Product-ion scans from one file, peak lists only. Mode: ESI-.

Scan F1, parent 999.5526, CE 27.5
# Minor (0-20%)
71.013 85.028 87.008 89.023 97.028 101.023 111.080 113.023 119.034 125.024 169.123 179.055 198.121 199.133 211.133 235.082 263.201 291.197 310.210 397.135 415.146 689.340 707.349
# Major (20-100%)
197.118 309.207

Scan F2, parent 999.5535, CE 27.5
# Minor (0-20%)
71.013 85.028 87.008 89.023 97.028 101.023 111.080 113.023 119.034 125.023 165.128 169.123 171.102 179.056 199.134 211.133 227.129 235.082 263.201 292.200 310.211 415.146 689.336 707.350
# Major (20-100%)
197.118 291.197 309.207 397.135

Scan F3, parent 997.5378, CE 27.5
# Minor (0-20%)
71.013 85.028 87.008 89.023 97.028 101.023 109.065 111.044 111.080 113.023 119.034 125.023 161.045 169.123 179.055 211.133 235.082 245.191 290.184 307.192 310.210 415.146 687.323
# Major (20-100%)
197.118 289.181 291.197 309.207 397.135

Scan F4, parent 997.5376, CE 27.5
# Minor (0-20%)
85.028 87.008 97.028 111.080 113.023 125.023 125.096 163.112 179.055 185.118 191.143 209.118 211.133 245.191 263.201 293.212 310.211 997.540
# Major (20-100%)
71.013 89.023 101.023 197.118 289.181 291.197 307.191 309.207 397.135 415.145

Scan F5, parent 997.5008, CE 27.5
# Minor (0-20%)
72.992 73.028 75.007 83.013 85.028 87.007 87.044 89.023 95.013 99.008 101.023 113.023 115.039 131.034 143.034
# Major (20-100%)
71.013 953.511 954.514

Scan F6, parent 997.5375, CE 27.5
# Minor (0-20%)
85.028 87.007 89.023 101.023 109.065 111.080 113.023 119.034 125.023 143.034 161.045 179.055 211.133 235.081 263.201 290.184 291.197 293.210 307.191 310.211 415.146 687.326 979.479
# Major (20-100%)
71.013 197.118 289.181 309.207 397.135

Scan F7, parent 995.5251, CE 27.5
# Minor (0-20%)
71.013 72.992 73.028 75.007 83.013 85.028 86.000 87.008 87.044 89.023 95.013 101.023 113.023 115.039 121.028 122.036 131.034 143.034 147.044 163.061 205.071 211.134 293.212 539.375 977.484 978.483
# Major (20-100%)
99.008 995.522

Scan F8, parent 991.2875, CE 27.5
# Minor (0-20%)
242.022 251.071 267.066 270.017 279.066 285.040 298.012 314.039 323.056 327.051 328.059 338.079 341.103 344.085 353.103 371.113
# Major (20-100%)
313.035 343.082

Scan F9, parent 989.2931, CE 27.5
# Minor (0-20%)
87.007 97.065 105.034 107.049 112.052 119.049 122.037 137.023 148.052 149.060 163.039 191.034 191.107 192.042 193.050 219.102 254.043 289.108 291.087 313.035 328.059 343.082 352.112 638.181
# Major (20-100%)
121.028 147.044 351.108 637.177

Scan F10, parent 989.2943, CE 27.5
# Minor (0-20%)
130.998 146.036 147.044 163.076 172.052 173.060 175.076 186.068 187.076 189.055 190.063 200.047 201.092 203.071 204.079 217.087 219.102 227.107 245.082 245.118 271.098 273.077 289.108 333.098 352.112
# Major (20-100%)
87.008 229.087 351.109

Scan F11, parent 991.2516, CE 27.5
# Minor (0-20%)
147.044 249.055 279.065 293.045 301.108 321.040 327.124 397.093
# Major (20-100%)
134.036 135.044 159.044 173.060 193.050 277.051 295.061 297.076 305.045 322.048 323.056 337.072 338.079 351.087 353.103 423.072 859.281 903.269 929.251 947.262

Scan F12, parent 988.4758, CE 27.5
# Minor (0-20%)
71.013 73.028 75.007 85.028 87.008 99.008 113.023 131.034 143.034 471.348 539.374 585.380 629.369
# Major (20-100%)
925.480 926.483

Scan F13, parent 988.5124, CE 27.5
# Minor (0-20%)
71.013 73.028 75.007 83.013 85.028 87.007 89.023 95.013 99.008 101.023 113.023 131.034 143.034 147.044 172.052 173.060 185.060 187.076 201.092 205.071 215.071 229.087 243.103 245.081 343.081 439.357
# Major (20-100%)
925.516 926.519

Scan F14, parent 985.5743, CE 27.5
# Minor (0-20%)
71.013 85.028 87.008 89.023 97.028 101.023 113.023 119.034 125.023 137.096 179.055 183.138 211.134 229.144 235.082 278.221 291.196 309.207 328.221 398.139 415.146 675.358 707.349 725.359
# Major (20-100%)
171.102 277.217 327.218 397.135

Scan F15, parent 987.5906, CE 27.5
# Minor (0-20%)
71.013 73.028 85.028 87.008 89.023 101.023 113.023 113.096 119.034 125.023 129.091 169.123 171.102 181.123 183.139 197.118 199.133 211.134 235.082 293.212 312.226 398.138 415.146
# Major (20-100%)
277.217 311.223 397.135

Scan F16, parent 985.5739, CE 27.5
# Minor (0-20%)
71.013 85.028 87.008 89.023 97.028 97.065 101.023 113.023 119.034 125.023 137.096 179.055 183.138 211.133 221.066 229.144 235.082 291.197 309.207 328.221 415.146 587.431 707.348 725.361
# Major (20-100%)
171.102 277.217 327.218 397.135

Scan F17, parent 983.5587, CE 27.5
# Minor (0-20%)
71.013 85.028 87.008 89.023 97.028 101.023 111.080 113.023 119.034 125.023 161.044 169.123 179.055 195.138 211.133 223.133 235.082 275.201 291.197 294.216 310.210 415.146 585.416 707.349
# Major (20-100%)
197.118 293.212 309.207 397.135

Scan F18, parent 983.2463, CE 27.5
# Minor (0-20%)
109.029 132.021 133.029 134.036 160.016 161.024 175.039 193.050 297.064 323.080 492.123
# Major (20-100%)
108.021 152.011 153.019 491.120

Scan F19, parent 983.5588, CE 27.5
# Minor (0-20%)
71.013 73.029 85.028 87.007 89.023 97.028 101.023 111.080 113.023 119.034 125.023 169.123 171.102 179.056 195.138 211.133 223.134 235.082 275.202 291.197 294.216 310.210 585.420
# Major (20-100%)
197.118 293.212 309.207 397.135 415.146

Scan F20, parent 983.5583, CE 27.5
# Minor (0-20%)
71.013 73.028 85.028 87.008 89.023 101.023 111.080 113.023 119.034 125.023 169.122 179.055 195.138 211.133 223.133 235.082 263.201 275.202 291.197 294.215 310.210 585.416 691.354
# Major (20-100%)
197.118 293.212 309.207 397.135 415.146

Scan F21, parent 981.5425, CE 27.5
# Minor (0-20%)
71.013 85.028 87.008 89.023 101.023 109.065 111.044 113.023 119.034 125.023 143.034 161.045 179.055 195.138 223.133 235.082 245.191 275.201 287.165 290.184 294.215 307.191 398.138 415.146 687.322
# Major (20-100%)
289.181 293.212 397.135

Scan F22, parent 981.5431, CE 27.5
# Minor (0-20%)
71.013 85.028 87.008 89.023 101.023 113.023 119.034 125.023 125.096 163.112 179.055 185.117 191.143 195.138 209.118 223.133 235.082 245.191 275.202 290.185 294.215 308.194 415.145 981.540
# Major (20-100%)
289.181 293.212 307.191 397.135

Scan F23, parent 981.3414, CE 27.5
# Minor (0-20%)
73.028 101.023 135.044 159.044 172.052 173.060 175.076 185.060 186.068 187.076 199.076 200.083 201.091 202.063 214.063 215.071 215.107 225.092 226.099 229.086 244.109 245.082 271.098 385.166 462.186 475.161
# Major (20-100%)
243.102 461.182

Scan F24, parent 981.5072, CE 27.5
# Minor (0-20%)
68.997 72.992 73.028 75.007 83.013 87.008 87.044 89.023 95.013 99.008 101.023 103.039 113.023 115.039 131.034 143.034 147.044 163.060 205.071 481.369 919.512
# Major (20-100%)
71.013 85.028 937.517 938.520 981.510

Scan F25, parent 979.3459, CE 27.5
# Minor (0-20%)
87.008 147.044 161.024 161.060 173.060 175.039 225.055 253.050 269.046 281.046 297.040 297.077 300.027 312.064 312.100 325.071 327.124 329.103 353.103 371.113 397.093 459.094
# Major (20-100%)
159.044 271.061 286.084 301.108 327.087 979.345

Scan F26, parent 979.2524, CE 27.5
# Minor (0-20%)
270.017 285.040 297.040 298.012 299.056 314.039 327.051 329.063 342.075 344.086 686.160
# Major (20-100%)
313.035 328.059 343.082 685.156 979.251

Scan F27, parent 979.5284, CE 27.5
# Minor (0-20%)
68.997 69.033 72.992 73.028 75.007 83.013 85.028 86.000 87.008 87.044 89.023 95.013 99.008 101.023 113.023 115.039 123.044 131.034 143.034 149.060 163.060 205.071 277.218 293.212 523.380 961.492
# Major (20-100%)
71.013 979.526

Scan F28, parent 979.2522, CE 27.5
# Minor (0-20%)
71.012 87.007 193.050 242.022 243.102 270.018 284.031 285.041 297.040 298.012 299.056 314.040 327.050 328.059 342.073 344.086 403.006 418.034 419.039 429.156 433.056 448.080 449.087 655.114 685.156
# Major (20-100%)
313.035 343.082 979.250

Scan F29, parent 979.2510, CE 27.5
# Minor (0-20%)
71.013 87.008 108.020 125.023 134.036 147.044 149.059 193.051 270.017 284.032 285.040 297.040 299.056 314.038 327.050 328.059 342.074 344.086 390.036 418.033 419.039 433.056 448.079 449.088 655.117
# Major (20-100%)
313.035 343.082 979.250

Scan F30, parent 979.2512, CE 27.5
# Minor (0-20%)
71.013 73.028 89.023 99.008 101.023 149.045 313.036 328.059 343.082 579.056 607.051 609.104 638.102 668.149 685.156 979.243
# Major (20-100%)
637.099 667.146
